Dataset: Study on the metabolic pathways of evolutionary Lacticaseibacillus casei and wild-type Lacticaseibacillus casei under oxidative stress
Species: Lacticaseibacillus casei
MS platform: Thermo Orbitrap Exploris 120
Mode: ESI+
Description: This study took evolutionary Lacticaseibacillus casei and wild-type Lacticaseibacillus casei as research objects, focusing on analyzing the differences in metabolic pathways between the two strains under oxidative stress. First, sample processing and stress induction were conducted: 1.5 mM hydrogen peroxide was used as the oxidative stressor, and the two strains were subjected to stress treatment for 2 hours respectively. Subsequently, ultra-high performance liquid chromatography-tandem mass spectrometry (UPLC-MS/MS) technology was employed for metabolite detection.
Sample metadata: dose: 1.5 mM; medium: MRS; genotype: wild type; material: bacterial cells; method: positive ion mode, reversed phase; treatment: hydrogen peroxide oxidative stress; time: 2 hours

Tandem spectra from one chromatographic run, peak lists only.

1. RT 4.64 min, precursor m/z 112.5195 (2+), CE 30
[79.997:53] [84.994:11] [89.002:50] [91.505:100] [92.503:12] [100.510:85] [101.509:13] [117.960:16] [135.970:10] [140.975:12]

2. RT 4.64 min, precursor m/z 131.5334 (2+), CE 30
[78.999:15] [86.096:47] [88.004:20] [90.507:100] [91.505:10] [99.512:94] [100.510:11] [111.020:96] [111.522:9] [112.018:11]

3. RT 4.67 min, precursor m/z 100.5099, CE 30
[59.060:100] [60.044:13]

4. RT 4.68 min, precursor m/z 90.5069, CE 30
[44.049:100]

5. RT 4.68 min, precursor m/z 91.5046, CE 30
[45.053:100] [51.113:83] [54.854:81] [59.278:71]

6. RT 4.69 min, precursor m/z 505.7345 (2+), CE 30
[129.054:96] [248.990:15] [395.047:19] [629.335:100] [630.335:34] [645.331:21] [647.349:46] [670.362:19] [691.335:91] [692.338:33]

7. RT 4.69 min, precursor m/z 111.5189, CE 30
[42.034:26] [69.994:11] [78.999:100] [79.997:38] [83.997:33] [84.994:14] [88.004:67] [89.002:25] [91.009:10] [98.000:9]

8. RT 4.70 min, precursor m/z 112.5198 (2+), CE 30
[79.997:58] [84.994:13] [89.002:49] [91.505:100] [92.006:12] [92.503:18] [100.510:92] [101.509:11] [117.960:18] [140.975:11]

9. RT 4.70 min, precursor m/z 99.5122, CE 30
[45.054:54] [58.029:72] [69.034:100] [83.085:59]

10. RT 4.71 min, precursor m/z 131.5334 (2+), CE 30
[78.999:15] [86.096:45] [88.004:19] [90.507:95] [91.505:12] [99.512:92] [100.510:11] [111.020:100] [112.018:11] [131.533:9]

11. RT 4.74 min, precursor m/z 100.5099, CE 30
[59.060:100] [60.044:12]

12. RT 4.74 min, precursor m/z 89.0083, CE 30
[44.050:73] [45.033:29] [46.065:100] [47.069:33] [71.068:26] [72.044:62] [77.999:39] [87.004:28]

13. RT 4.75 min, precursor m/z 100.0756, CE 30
[59.060:1] [100.076:100]

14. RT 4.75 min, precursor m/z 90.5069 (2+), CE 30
[44.049:100] [68.384:4] [75.525:5] [88.004:7] [110.643:4] [135.050:4]

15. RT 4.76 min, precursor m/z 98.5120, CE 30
[42.020:47] [44.993:34] [57.070:59] [70.065:100] [71.049:68] [81.070:48]

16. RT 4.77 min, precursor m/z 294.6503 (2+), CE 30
[143.000:51] [155.995:16] [193.082:14] [215.100:27] [235.614:38] [256.127:14] [269.189:18] [277.215:19] [287.200:100] [288.204:15]

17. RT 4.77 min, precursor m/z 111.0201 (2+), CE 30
[78.999:51] [83.997:14] [88.004:34] [90.507:100] [91.505:9] [99.512:72] [111.020:52] [115.964:14] [133.975:9] [138.980:8]

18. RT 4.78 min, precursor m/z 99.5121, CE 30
[45.960:35] [58.029:60] [63.953:37] [69.034:100] [82.065:42]

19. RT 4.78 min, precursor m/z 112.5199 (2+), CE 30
[79.997:54] [84.994:11] [89.002:46] [91.505:100] [92.503:16] [100.510:91] [101.509:12] [117.959:15] [135.970:10] [140.975:10]

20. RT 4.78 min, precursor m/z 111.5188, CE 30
[42.034:24] [69.994:9] [78.999:100] [79.997:41] [83.997:29] [84.995:11] [88.004:55] [89.002:25] [91.009:11] [98.000:9]

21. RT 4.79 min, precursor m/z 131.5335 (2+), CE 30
[78.999:16] [86.096:40] [88.004:19] [90.507:100] [91.505:13] [99.512:93] [100.510:11] [111.020:100] [111.522:9] [112.018:13]

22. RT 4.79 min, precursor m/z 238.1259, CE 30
[220.115:1] [238.126:100]

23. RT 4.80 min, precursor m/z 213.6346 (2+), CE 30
[57.070:38] [71.085:17] [150.577:10] [172.608:100] [173.110:17] [181.613:13] [193.121:60] [193.623:10] [213.634:20] [231.076:9]

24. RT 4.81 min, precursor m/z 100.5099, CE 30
[59.060:100] [60.044:12]

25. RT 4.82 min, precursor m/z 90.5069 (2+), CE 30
[44.049:100] [44.566:4] [72.081:5]

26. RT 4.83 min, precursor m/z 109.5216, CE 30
[42.034:17] [68.993:8] [77.001:7] [77.999:100] [82.997:6] [86.006:5] [87.004:67] [89.008:41] [90.008:5] [98.014:19]

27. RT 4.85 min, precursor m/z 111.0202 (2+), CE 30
[78.999:45] [83.997:12] [88.004:35] [90.507:100] [91.505:10] [99.512:67] [111.020:47] [115.964:14] [133.974:7] [138.980:9]

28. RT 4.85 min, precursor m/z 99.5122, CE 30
[55.922:45] [58.029:100] [69.033:92] [82.065:61]

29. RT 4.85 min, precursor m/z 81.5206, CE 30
[40.018:34] [42.034:24] [53.039:17] [54.034:100]

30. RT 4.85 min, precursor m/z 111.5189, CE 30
[42.034:29] [69.994:13] [78.999:100] [79.997:41] [83.997:30] [84.994:16] [88.004:65] [89.002:24] [91.009:11] [98.000:11]

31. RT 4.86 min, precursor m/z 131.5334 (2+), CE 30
[78.999:15] [86.096:34] [88.004:18] [90.507:98] [91.505:12] [99.512:86] [100.510:12] [111.020:100] [111.522:9] [112.018:12]

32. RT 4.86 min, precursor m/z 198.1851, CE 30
[83.085:1] [198.185:100]

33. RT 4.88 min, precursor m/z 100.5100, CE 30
[59.060:100] [60.044:15]

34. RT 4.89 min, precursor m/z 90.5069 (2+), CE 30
[44.049:100] [52.160:4] [78.999:5] [88.004:7] [92.718:5] [114.689:4] [158.148:5] [168.026:4] [170.796:4] [181.388:5]

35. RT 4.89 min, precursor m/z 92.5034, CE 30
[84.551:100]

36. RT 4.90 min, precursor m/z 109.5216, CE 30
[42.034:18] [68.993:10] [77.001:5] [77.999:100] [82.997:5] [86.006:5] [87.004:66] [89.008:46] [98.014:21]

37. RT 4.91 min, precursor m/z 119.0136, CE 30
[59.073:7] [72.081:46] [73.084:100] [93.870:7] [108.024:7]

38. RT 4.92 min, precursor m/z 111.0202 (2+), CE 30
[69.994:7] [78.999:45] [83.997:12] [88.004:28] [90.507:100] [91.505:9] [99.512:68] [111.020:52] [115.964:13] [133.975:7]

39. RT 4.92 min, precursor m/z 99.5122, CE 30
[58.029:100] [69.034:92] [72.044:58]

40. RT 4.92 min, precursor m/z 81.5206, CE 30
[54.034:100]

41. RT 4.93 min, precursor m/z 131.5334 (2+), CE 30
[78.999:16] [86.096:30] [88.004:19] [90.507:98] [91.505:10] [99.512:86] [100.510:10] [111.020:100] [112.018:12] [131.533:9]

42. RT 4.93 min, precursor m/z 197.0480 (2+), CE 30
[57.070:76] [139.988:31] [141.001:19] [170.027:12] [212.074:19] [254.973:100] [255.976:10] [272.984:56] [273.985:9] [296.000:54]

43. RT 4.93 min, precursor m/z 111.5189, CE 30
[42.034:23] [69.994:13] [78.999:100] [79.997:37] [83.997:29] [84.994:11] [88.004:65] [89.002:25] [91.009:11] [98.000:8]

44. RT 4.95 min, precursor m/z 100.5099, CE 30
[59.060:100] [60.044:13]

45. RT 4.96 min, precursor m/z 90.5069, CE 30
[44.049:100]

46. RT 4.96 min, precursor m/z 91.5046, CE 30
[40.911:78] [42.034:87] [44.050:100] [45.053:86] [89.002:93]

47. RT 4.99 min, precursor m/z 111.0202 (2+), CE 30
[78.999:44] [83.997:14] [88.004:28] [90.507:100] [91.505:8] [99.512:67] [111.020:52] [115.964:14] [133.975:7] [138.980:10]

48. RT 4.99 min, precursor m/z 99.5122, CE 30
[58.029:100] [69.034:97] [83.085:42]

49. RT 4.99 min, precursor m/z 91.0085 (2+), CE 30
[69.357:100] [75.061:95] [102.407:99] [125.518:98]

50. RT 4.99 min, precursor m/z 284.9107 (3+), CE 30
[116.972:15] [139.988:18] [215.889:23] [233.900:55] [238.879:14] [243.884:89] [256.916:57] [261.895:73] [284.911:100] [325.938:11]

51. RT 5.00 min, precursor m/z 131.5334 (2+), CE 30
[78.999:16] [86.096:29] [88.004:18] [90.507:98] [91.505:10] [99.512:85] [100.510:9] [111.020:100] [112.018:11] [131.533:9]

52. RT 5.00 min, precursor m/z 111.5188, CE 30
[42.034:24] [69.994:12] [78.999:100] [79.997:35] [83.997:28] [84.995:13] [88.004:69] [89.002:22] [91.009:11] [98.000:8]

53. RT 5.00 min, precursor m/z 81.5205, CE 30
[40.018:16] [47.950:17] [54.034:100]

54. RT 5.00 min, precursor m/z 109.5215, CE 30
[42.034:18] [68.993:12] [77.001:7] [77.999:100] [82.997:5] [86.006:5] [87.004:74] [89.008:40] [90.008:5] [98.014:18]

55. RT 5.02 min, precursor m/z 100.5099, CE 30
[59.060:100] [60.044:11]

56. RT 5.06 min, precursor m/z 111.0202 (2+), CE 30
[69.994:7] [78.999:43] [83.997:14] [88.004:27] [90.507:100] [91.505:8] [99.512:63] [111.020:49] [115.964:12] [138.980:8]

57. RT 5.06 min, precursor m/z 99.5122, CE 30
[58.029:90] [69.033:100] [86.967:41]

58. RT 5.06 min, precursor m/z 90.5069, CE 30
[43.597:4] [44.049:100] [73.740:4]

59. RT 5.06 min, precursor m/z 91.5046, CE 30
[44.049:100] [45.053:90] [77.909:69]

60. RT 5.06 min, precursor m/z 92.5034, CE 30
[54.963:97] [70.044:100] [82.549:99] [85.336:88]

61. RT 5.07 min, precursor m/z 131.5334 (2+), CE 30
[78.999:16] [86.096:30] [88.004:16] [90.507:100] [91.505:11] [99.512:80] [100.510:10] [111.020:99] [112.018:11] [131.533:10]

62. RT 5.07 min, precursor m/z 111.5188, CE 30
[42.034:25] [69.994:10] [78.999:100] [79.997:36] [83.997:34] [84.994:14] [88.004:60] [89.002:25] [91.009:12] [100.014:8]

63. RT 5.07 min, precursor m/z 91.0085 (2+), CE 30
[43.195:87] [45.107:86] [45.446:96] [81.086:87] [102.293:96] [110.028:100]

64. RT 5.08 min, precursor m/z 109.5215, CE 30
[42.034:17] [68.993:11] [77.001:5] [77.999:100] [82.996:5] [86.006:4] [87.004:60] [89.008:44] [90.009:4] [98.014:21]

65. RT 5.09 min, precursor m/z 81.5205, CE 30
[47.029:24] [54.034:100] [62.990:17]

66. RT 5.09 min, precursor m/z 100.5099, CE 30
[59.060:100] [60.044:14]

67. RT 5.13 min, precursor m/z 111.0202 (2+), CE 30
[78.999:42] [83.997:13] [88.004:30] [90.507:100] [91.505:7] [99.512:61] [111.020:51] [115.964:12] [133.975:7] [138.980:9]

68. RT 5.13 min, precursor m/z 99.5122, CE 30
[58.029:65] [64.983:54] [69.034:100] [72.044:53]

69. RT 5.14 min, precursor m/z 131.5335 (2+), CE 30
[78.999:14] [86.096:25] [88.004:15] [90.507:89] [91.505:10] [99.512:77] [100.510:9] [111.020:100] [112.018:12] [131.533:10]

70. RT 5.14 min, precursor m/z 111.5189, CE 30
[42.034:31] [69.994:13] [78.999:100] [79.997:40] [83.997:33] [84.995:12] [88.004:70] [89.002:25] [91.009:15] [98.000:13]

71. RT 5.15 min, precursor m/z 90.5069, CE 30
[44.049:100] [47.995:4] [66.180:4] [74.540:4]

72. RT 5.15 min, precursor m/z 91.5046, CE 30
[40.395:87] [41.732:82] [44.049:100] [45.053:92] [46.714:83] [48.234:81] [49.586:85] [50.192:76] [57.185:89]

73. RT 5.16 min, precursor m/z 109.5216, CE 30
[42.034:19] [68.993:11] [77.001:6] [77.999:100] [82.997:6] [87.004:66] [89.008:47] [90.009:5] [98.014:22]

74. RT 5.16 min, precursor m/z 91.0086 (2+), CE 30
[47.390:82] [71.610:96] [81.909:88] [88.004:100]

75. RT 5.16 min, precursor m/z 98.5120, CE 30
[43.018:61] [50.922:47] [70.065:100] [80.034:49]

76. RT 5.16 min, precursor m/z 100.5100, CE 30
[59.060:100] [60.044:11]

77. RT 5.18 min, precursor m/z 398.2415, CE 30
[398.105:1] [398.132:1] [398.241:100] [398.351:1] [398.379:1]

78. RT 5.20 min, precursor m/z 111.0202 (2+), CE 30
[69.994:7] [78.999:47] [83.997:15] [88.004:27] [90.507:100] [91.505:9] [99.512:66] [111.020:55] [115.964:12] [138.980:7]

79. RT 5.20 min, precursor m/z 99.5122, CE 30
[58.029:70] [69.033:100] [73.055:43] [83.086:56]

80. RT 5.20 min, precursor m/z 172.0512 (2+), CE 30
[72.044:27] [89.071:69] [105.033:71] [116.972:84] [130.061:57] [130.933:40] [130.966:52] [139.988:100] [158.109:66] [185.095:41]

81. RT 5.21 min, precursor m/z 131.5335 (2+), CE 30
[78.999:15] [86.096:25] [88.004:15] [90.507:92] [91.505:9] [99.512:76] [100.510:8] [111.020:100] [112.018:10] [131.533:11]

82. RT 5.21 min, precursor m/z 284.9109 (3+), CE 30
[95.086:7] [116.972:11] [139.988:7] [215.889:31] [220.868:18] [233.900:44] [243.884:100] [256.916:27] [261.895:47] [284.911:49]

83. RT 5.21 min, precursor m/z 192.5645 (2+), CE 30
[105.034:35] [116.972:49] [133.065:36] [139.988:100] [151.538:22] [158.109:60] [163.046:33] [183.559:17] [185.096:24] [186.104:40]

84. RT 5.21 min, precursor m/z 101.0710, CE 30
[59.060:100] [60.044:13] [101.071:40]

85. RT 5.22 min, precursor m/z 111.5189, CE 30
[42.034:29] [69.994:12] [78.999:100] [79.997:40] [83.997:35] [84.994:14] [88.004:72] [89.002:23] [91.009:11] [98.000:10]

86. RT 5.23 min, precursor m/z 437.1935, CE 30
[303.120:1] [437.193:100]

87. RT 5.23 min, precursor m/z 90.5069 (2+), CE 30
[44.049:100] [53.519:5] [130.487:5] [159.213:5]

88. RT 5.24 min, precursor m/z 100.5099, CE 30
[59.060:100] [60.044:13]

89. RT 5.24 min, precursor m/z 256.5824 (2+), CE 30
[107.085:29] [135.080:100] [136.084:8] [172.974:10] [209.010:15] [215.889:6] [233.900:6] [251.021:6] [265.036:5]

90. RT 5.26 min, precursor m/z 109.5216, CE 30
[42.034:19] [68.993:13] [77.001:6] [77.999:100] [82.997:6] [87.004:65] [89.008:50] [90.008:6] [98.014:24]

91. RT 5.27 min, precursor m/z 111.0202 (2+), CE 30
[78.999:44] [83.997:14] [88.004:25] [90.507:100] [91.505:8] [99.512:64] [111.020:56] [115.964:13] [133.975:6] [138.980:8]

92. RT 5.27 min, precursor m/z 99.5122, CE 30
[41.055:35] [58.029:100] [60.993:47] [69.033:98] [82.066:57]

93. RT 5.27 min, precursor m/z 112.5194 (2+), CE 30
[79.997:46] [84.994:15] [89.002:33] [91.505:100] [92.006:10] [92.503:14] [100.510:63] [101.508:9] [117.959:11] [140.976:8]

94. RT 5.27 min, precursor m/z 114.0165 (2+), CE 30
[55.018:15] [68.050:14] [81.995:27] [91.001:47] [92.503:13] [93.005:23] [93.503:85] [102.011:21] [102.508:83] [114.017:100]

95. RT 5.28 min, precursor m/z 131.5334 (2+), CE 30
[78.999:15] [86.096:27] [88.004:14] [90.507:92] [91.505:10] [99.512:73] [100.510:9] [111.020:100] [112.018:10] [131.533:10]

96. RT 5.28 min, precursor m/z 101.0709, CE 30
[59.060:100] [60.044:12] [101.071:37]

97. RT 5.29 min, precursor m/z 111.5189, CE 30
[42.034:28] [69.994:13] [78.999:100] [79.997:40] [83.997:34] [84.994:11] [88.004:62] [89.002:23] [91.009:10] [98.000:8]

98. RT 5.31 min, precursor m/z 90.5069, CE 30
[41.101:5] [44.049:100] [45.402:5] [58.353:5] [77.714:4]

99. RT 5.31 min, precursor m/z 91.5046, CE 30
[65.185:100]

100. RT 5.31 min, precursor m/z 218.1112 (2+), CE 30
[57.070:30] [69.070:100] [81.070:39] [95.086:46] [181.075:28] [185.011:33] [198.006:55] [199.026:34] [216.017:50] [239.032:34]

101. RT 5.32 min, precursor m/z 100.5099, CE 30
[59.060:100] [60.044:12]

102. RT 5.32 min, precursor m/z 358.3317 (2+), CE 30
[88.075:1] [97.101:1] [115.964:3] [117.959:3] [156.990:1] [158.986:1] [286.309:3] [312.326:8] [340.320:1] [358.331:100]

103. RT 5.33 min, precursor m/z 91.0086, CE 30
[40.188:100] [45.639:99] [51.629:93] [54.899:90] [73.778:94]

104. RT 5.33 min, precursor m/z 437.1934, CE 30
[303.120:1] [437.193:100]

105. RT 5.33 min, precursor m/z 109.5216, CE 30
[42.034:20] [68.993:11] [77.001:6] [77.999:100] [82.997:6] [86.006:4] [87.004:67] [89.008:57] [90.009:6] [98.014:26]

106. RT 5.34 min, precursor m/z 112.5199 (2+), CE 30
[79.997:47] [84.994:11] [89.002:34] [91.505:100] [92.006:9] [92.503:15] [100.510:72] [101.509:10] [117.959:13] [135.970:9]

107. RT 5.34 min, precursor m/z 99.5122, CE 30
[55.018:50] [58.029:76] [60.925:51] [69.034:100] [82.065:98]

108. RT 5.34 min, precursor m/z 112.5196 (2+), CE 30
[79.997:47] [84.995:9] [89.002:35] [91.505:100] [92.006:10] [92.503:15] [100.510:70] [101.509:9] [112.519:9] [117.959:13]

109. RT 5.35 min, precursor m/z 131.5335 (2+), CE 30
[78.999:14] [86.096:28] [88.004:15] [90.507:92] [91.505:10] [99.512:75] [100.510:8] [111.020:100] [112.018:11] [131.533:9]

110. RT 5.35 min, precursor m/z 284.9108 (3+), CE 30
[95.086:6] [116.972:13] [139.988:9] [215.889:30] [220.869:15] [233.900:48] [243.884:100] [256.916:31] [261.895:52] [284.911:47]

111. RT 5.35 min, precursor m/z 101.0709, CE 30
[59.060:100] [60.044:13] [101.071:40]

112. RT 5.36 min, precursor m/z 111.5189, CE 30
[42.034:26] [69.994:11] [78.999:100] [79.997:33] [83.997:35] [84.995:12] [88.004:59] [89.002:22] [91.009:10] [98.000:10]

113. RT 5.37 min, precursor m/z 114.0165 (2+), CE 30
[68.050:17] [81.995:24] [86.060:11] [91.000:46] [93.005:23] [93.503:65] [101.509:18] [102.011:21] [102.508:86] [114.017:100]

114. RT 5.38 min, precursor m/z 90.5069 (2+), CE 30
[44.049:100] [92.489:4] [146.185:4]

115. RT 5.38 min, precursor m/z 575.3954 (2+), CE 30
[121.101:6] [123.117:9] [131.071:4] [133.086:27] [155.070:7] [177.112:7] [239.237:5] [263.237:6] [309.279:100] [310.283:16]

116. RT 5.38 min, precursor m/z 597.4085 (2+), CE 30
[133.086:47] [155.070:6] [177.112:13] [204.102:5] [283.177:8] [309.279:100] [310.281:15]

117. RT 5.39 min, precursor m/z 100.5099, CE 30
[59.060:100] [60.044:15]

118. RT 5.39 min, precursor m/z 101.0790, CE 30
[59.060:100] [60.044:13] [101.079:52]
